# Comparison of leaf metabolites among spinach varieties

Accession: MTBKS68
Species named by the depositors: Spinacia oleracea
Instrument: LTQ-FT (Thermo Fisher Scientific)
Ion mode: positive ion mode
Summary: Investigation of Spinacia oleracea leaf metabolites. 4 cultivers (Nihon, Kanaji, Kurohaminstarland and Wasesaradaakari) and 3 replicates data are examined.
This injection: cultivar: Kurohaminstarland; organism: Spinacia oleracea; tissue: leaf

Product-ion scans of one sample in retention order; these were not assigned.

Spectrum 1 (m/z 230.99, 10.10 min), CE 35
strong (>30%): 213.14 212.14
medium (5-30%): 214.30 203.13 202.14 194.31 185.28 171.18 147.29 96.54
weak (<5%): 199.01 196.34 195.46 188.53 156.11 140.16 131.36 109.31

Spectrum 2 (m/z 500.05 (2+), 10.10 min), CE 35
strong (>30%): 482.04 425.42 308.37
medium (5-30%): 483.05 454.21 443.17 426.10 414.59 408.02 399.50 387.04 385.29 370.87 366.88 307.32 225.21 182.25 165.27

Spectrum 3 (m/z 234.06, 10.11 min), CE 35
strong (>30%): 216.13 206.11
medium (5-30%): 225.49 217.17 215.24 213.68 197.03 195.05 191.42 189.94 188.43 175.32 148.31 134.18 131.31 122.32 104.03 84.25

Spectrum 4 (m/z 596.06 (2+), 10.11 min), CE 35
strong (>30%): 434.11 397.19 383.26
medium (5-30%): 578.24 564.58 550.92 434.80 422.17 416.30 398.14 384.15 365.41 362.27 341.35 311.24 236.11 210.38 195.10

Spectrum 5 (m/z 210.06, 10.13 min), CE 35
strong (>30%): 193.00
medium (5-30%): 175.06

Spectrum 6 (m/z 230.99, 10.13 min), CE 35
strong (>30%): 214.21 213.17 212.11 195.95 185.22 145.37
medium (5-30%): 221.92 202.20 195.11 187.09 174.24 171.35 159.14 142.04 118.45 116.31 105.10 104.29

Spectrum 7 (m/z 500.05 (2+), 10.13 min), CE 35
strong (>30%): 454.49 368.64 270.15 199.13
medium (5-30%): 687.22 453.49 409.22 408.13 385.25 380.88 286.00 264.28 173.37 150.08

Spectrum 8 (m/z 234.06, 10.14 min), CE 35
strong (>30%): 216.06 215.24
medium (5-30%): 217.17 211.32 206.25 202.18 198.28 196.19 192.08 178.15 172.10 169.35 159.96 156.04 148.19 129.23 116.13 102.38

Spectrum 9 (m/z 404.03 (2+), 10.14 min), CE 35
strong (>30%): 308.02
medium (5-30%): 387.44 385.39 328.89 212.15 198.15
weak (<5%): 372.23 359.28 338.18 331.13 309.40 308.78 272.22 268.73 241.25 228.21 211.31 169.56

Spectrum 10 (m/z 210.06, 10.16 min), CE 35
strong (>30%): 192.92
medium (5-30%): 174.96

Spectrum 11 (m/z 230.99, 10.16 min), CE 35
strong (>30%): 213.18
medium (5-30%): 214.10 203.89 203.19 187.16 186.46 185.07 175.30 171.20 163.20 155.43 153.05 145.56 130.35 116.17 109.30 100.05
weak (<5%): 114.58

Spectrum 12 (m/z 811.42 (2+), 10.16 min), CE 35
strong (>30%): 736.75 680.47
medium (5-30%): 1222.57 1166.61 1165.50 1164.57 1066.41 793.65 788.43 737.52 728.08 722.94 679.85 666.14
weak (<5%): 1221.72 1065.42 681.45 666.99

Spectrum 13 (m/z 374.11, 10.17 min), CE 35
strong (>30%): 360.20 356.12 338.08 331.44 326.27 316.29 258.15 223.14 198.21 182.27
medium (5-30%): 328.31 324.99 307.64 287.16 279.23 230.11 184.31 164.28

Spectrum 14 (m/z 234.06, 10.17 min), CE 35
strong (>30%): 216.17 211.15
medium (5-30%): 217.22 215.21 212.66 206.37 202.20 197.90 193.08 190.08 188.21 187.09 177.03 170.33 164.10 156.29 145.71 127.24

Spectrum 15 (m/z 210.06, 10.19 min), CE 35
strong (>30%): 192.97
medium (5-30%): 175.02

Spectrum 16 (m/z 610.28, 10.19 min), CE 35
strong (>30%): 449.18 448.20 398.34 397.28
medium (5-30%): 578.27 577.39 437.23 436.25 369.21 368.24 366.21 365.20 236.26 196.20 195.17
weak (<5%): 593.26 435.54 174.11

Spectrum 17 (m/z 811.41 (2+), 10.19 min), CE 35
strong (>30%): 736.91 680.35
medium (5-30%): 1222.58 1166.45 1165.53 1164.52 1066.53 793.54 788.52 727.96 722.74 666.20
weak (<5%): 1065.41 995.51 737.93 723.38 681.40 666.97

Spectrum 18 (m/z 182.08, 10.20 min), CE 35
strong (>30%): 165.10
medium (5-30%): 136.18

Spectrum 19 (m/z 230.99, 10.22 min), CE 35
strong (>30%): 213.24 212.43 199.11 187.02 185.11 132.25
medium (5-30%): 214.27 208.10 200.43 186.26 184.18 171.02 169.17 159.22 145.14 141.06 127.11 109.14

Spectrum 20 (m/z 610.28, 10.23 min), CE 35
strong (>30%): 578.20 449.18 448.18 398.19 397.24
medium (5-30%): 577.20 437.23 436.17 369.22 368.18 366.24 365.20 236.15 196.13 195.14
weak (<5%): 592.28 237.28 224.31

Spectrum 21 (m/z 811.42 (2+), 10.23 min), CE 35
strong (>30%): 736.76 680.24
medium (5-30%): 1222.63 1166.41 1165.52 1164.57 1066.49 793.58 788.53 737.41 728.06 722.80 680.95 666.35
weak (<5%): 1221.71 1065.61 738.02 723.53

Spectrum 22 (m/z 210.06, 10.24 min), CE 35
strong (>30%): 192.90
medium (5-30%): 175.05

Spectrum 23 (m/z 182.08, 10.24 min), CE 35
strong (>30%): 165.14
medium (5-30%): 136.18

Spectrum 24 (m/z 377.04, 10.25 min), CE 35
strong (>30%): 308.94 307.99
weak (<5%): 359.07

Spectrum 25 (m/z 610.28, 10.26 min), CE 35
strong (>30%): 578.21 449.21 448.21 398.23 397.22
medium (5-30%): 437.22 436.29 369.32 368.19 366.20 365.26 236.12 196.29 195.16
weak (<5%): 593.29 592.21 577.34 237.24

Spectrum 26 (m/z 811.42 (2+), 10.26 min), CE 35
strong (>30%): 736.77 680.23
medium (5-30%): 1222.45 1166.57 1165.52 1164.49 1066.46 793.65 788.52 737.52 722.96 680.97 666.76 666.15
weak (<5%): 1065.41 995.45 728.47 308.21

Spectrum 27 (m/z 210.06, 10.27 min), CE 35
strong (>30%): 192.93
medium (5-30%): 175.05

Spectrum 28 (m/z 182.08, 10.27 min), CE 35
strong (>30%): 165.14
medium (5-30%): 136.21

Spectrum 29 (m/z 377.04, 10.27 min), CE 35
strong (>30%): 308.99
medium (5-30%): 307.99
weak (<5%): 359.11

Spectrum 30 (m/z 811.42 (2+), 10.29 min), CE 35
strong (>30%): 737.43 736.73 680.16
medium (5-30%): 1222.58 1221.78 1166.59 1165.47 1164.56 1066.38 995.50 793.58 788.55 728.10 723.53 722.77 680.98 666.17
weak (<5%): 666.92

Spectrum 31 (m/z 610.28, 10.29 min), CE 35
strong (>30%): 578.35 449.19 448.23 398.20 397.22
medium (5-30%): 437.27 436.30 369.18 366.27 365.26 237.18 236.20 195.17
weak (<5%): 593.13 577.36 561.11 368.21 196.25

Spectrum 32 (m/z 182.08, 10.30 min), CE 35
strong (>30%): 165.10
medium (5-30%): 136.17

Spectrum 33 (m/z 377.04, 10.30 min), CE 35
strong (>30%): 309.02 307.91
weak (<5%): 359.09

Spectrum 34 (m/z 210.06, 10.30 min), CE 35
strong (>30%): 192.91
medium (5-30%): 175.09

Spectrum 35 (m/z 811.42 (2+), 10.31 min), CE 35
strong (>30%): 737.49 736.76 680.24
medium (5-30%): 1222.49 1166.50 1165.49 1164.53 1066.54 794.02 788.54 728.04 723.54 722.77 681.00 666.64
weak (<5%): 1065.51 793.22 665.91

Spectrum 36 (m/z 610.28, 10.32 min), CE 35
strong (>30%): 578.33 449.28 448.18 398.20 397.21
medium (5-30%): 577.49 437.17 436.26 369.28 368.23 366.31 365.32 236.16 195.24
weak (<5%): 593.28 592.27 237.16 196.12

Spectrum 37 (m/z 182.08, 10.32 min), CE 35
strong (>30%): 165.11
medium (5-30%): 136.27

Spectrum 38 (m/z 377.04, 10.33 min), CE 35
strong (>30%): 309.06
medium (5-30%): 307.98

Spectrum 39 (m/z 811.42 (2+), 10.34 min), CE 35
strong (>30%): 736.93 680.21
medium (5-30%): 1222.59 1166.63 1165.50 1164.50 1066.52 1065.44 793.57 788.93 788.26 737.91 728.18 722.81 680.98 666.24
weak (<5%): 995.43 667.02

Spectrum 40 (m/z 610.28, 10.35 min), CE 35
strong (>30%): 578.20 449.14 448.17 398.20 397.18
medium (5-30%): 577.18 437.25 436.16 369.13 368.12 366.28 365.20 237.31 236.21 196.21 195.16
weak (<5%): 593.19 592.16

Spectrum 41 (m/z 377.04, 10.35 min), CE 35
strong (>30%): 308.99 308.01
weak (<5%): 359.04

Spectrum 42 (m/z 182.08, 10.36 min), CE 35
strong (>30%): 165.10
medium (5-30%): 136.21

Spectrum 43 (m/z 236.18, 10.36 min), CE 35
strong (>30%): 86.26
medium (5-30%): 87.28
weak (<5%): 166.18

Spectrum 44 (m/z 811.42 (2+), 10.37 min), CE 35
strong (>30%): 737.55 736.80 680.56
medium (5-30%): 1222.57 1166.41 1165.47 1164.48 1066.46 793.48 788.85 788.25 728.42 723.51 722.75 679.92 666.97 666.22
weak (<5%): 995.48

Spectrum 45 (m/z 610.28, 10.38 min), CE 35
strong (>30%): 578.26 449.27 448.23 398.25 397.26
medium (5-30%): 437.17 436.18 369.23 368.18 366.27 365.22 236.31 196.23 195.15
weak (<5%): 593.20 592.30 577.27 175.22

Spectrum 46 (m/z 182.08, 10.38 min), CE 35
strong (>30%): 165.14
medium (5-30%): 136.21

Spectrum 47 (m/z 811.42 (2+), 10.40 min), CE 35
strong (>30%): 736.67 680.57
medium (5-30%): 1222.53 1165.49 1164.48 1066.44 1065.41 793.96 793.17 788.66 787.95 737.46 722.72 679.91 666.19
weak (<5%): 1221.50 1166.45 723.42

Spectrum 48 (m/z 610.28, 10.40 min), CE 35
strong (>30%): 578.21 449.21 448.18 398.28 397.27
medium (5-30%): 437.14 436.21 369.20 366.25 365.17 236.25 196.16 195.17
weak (<5%): 592.30 577.24 368.15 237.21 224.22

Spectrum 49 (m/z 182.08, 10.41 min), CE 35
strong (>30%): 165.10
medium (5-30%): 136.19

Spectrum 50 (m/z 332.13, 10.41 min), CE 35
strong (>30%): 314.10
medium (5-30%): 170.13 152.15
weak (<5%): 136.17 108.23

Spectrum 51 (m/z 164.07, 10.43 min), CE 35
strong (>30%): 133.13 118.21
medium (5-30%): 116.21
weak (<5%): 70.38

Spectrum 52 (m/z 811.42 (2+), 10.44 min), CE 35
strong (>30%): 736.88 680.23
medium (5-30%): 1222.52 1165.53 1164.52 1066.59 1065.54 793.77 788.48 737.85 722.80 680.98 666.21
weak (<5%): 1166.62 728.58 727.77 723.56 666.93

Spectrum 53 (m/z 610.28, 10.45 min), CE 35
strong (>30%): 578.24 449.23 448.24 398.23 397.22
medium (5-30%): 437.26 436.25 369.23 368.21 366.27 365.12 236.16 196.17 195.12
weak (<5%): 593.21 592.21 577.15 435.12

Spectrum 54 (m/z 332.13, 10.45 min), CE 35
strong (>30%): 314.16
medium (5-30%): 170.20 152.18
weak (<5%): 136.19 108.24

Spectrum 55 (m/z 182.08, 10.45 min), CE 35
strong (>30%): 165.16
medium (5-30%): 136.19

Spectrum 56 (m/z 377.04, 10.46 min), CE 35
strong (>30%): 308.96 308.01

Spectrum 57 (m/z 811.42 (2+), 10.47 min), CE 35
strong (>30%): 736.70 680.20
medium (5-30%): 1222.60 1166.50 1165.48 1164.49 1066.41 1065.41 794.06 793.31 788.42 737.45 727.93 723.03 680.90 666.17
weak (<5%): 1221.69 801.75

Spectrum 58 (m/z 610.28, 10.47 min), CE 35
strong (>30%): 578.31 449.24 448.25 398.21 397.20
medium (5-30%): 437.19 436.20 369.14 366.29 365.24 236.27 195.10
weak (<5%): 593.30 592.18 413.47 368.19 237.34 174.17

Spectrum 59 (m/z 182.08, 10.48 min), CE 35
strong (>30%): 165.10
medium (5-30%): 136.22

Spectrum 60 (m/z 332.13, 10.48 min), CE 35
strong (>30%): 314.13
medium (5-30%): 170.22 152.20
weak (<5%): 136.19 108.28

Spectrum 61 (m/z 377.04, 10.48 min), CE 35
strong (>30%): 309.02 308.15

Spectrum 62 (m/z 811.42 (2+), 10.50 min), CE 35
strong (>30%): 737.49 736.77 680.45
medium (5-30%): 1222.54 1166.52 1165.50 1164.56 1066.42 1065.48 793.55 788.40 723.41 722.80 679.74 666.47
weak (<5%): 1221.53 728.60 727.73

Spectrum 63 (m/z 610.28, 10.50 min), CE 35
strong (>30%): 578.33 449.26 448.19 398.20 397.22
medium (5-30%): 577.33 437.23 436.23 369.15 368.19 366.30 365.16 236.13 196.19 195.13
weak (<5%): 592.16 435.33 237.10

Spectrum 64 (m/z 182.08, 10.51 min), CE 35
strong (>30%): 165.12
medium (5-30%): 136.23

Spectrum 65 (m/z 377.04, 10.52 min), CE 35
strong (>30%): 309.03 308.02

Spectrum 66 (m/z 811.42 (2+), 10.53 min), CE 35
strong (>30%): 736.87 680.20
medium (5-30%): 1222.53 1165.48 1164.54 1066.45 793.69 788.34 722.87 680.83 666.20
weak (<5%): 1223.56 1166.51 1065.48 788.97 737.90 728.08 667.02

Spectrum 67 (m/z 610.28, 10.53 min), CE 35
strong (>30%): 578.32 449.19 448.23 398.21 397.20
medium (5-30%): 577.23 437.14 436.31 369.16 368.15 366.15 365.20 236.17 196.18 195.09
weak (<5%): 592.26 237.19 174.14

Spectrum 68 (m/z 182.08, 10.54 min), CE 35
strong (>30%): 165.13
medium (5-30%): 136.21

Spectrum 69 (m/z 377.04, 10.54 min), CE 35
strong (>30%): 309.07 308.00

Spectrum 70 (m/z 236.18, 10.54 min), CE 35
strong (>30%): 86.28
medium (5-30%): 87.39
weak (<5%): 166.16 118.18

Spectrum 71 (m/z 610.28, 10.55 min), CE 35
strong (>30%): 449.24 448.23 398.24 397.23
medium (5-30%): 578.21 577.21 437.14 436.13 368.19 366.27 365.18 236.22 195.16
weak (<5%): 592.29 369.29 224.16 196.17 174.21

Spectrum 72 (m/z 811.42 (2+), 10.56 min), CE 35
strong (>30%): 736.93 680.18
medium (5-30%): 1222.53 1166.50 1165.49 1164.50 1066.45 793.83 789.02 788.30 737.89 722.82 680.88 666.14
weak (<5%): 995.39 793.23 723.55 308.17

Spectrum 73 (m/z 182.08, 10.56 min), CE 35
strong (>30%): 165.10
medium (5-30%): 136.22

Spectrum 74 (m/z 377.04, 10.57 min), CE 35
strong (>30%): 308.96
medium (5-30%): 308.00
weak (<5%): 359.02
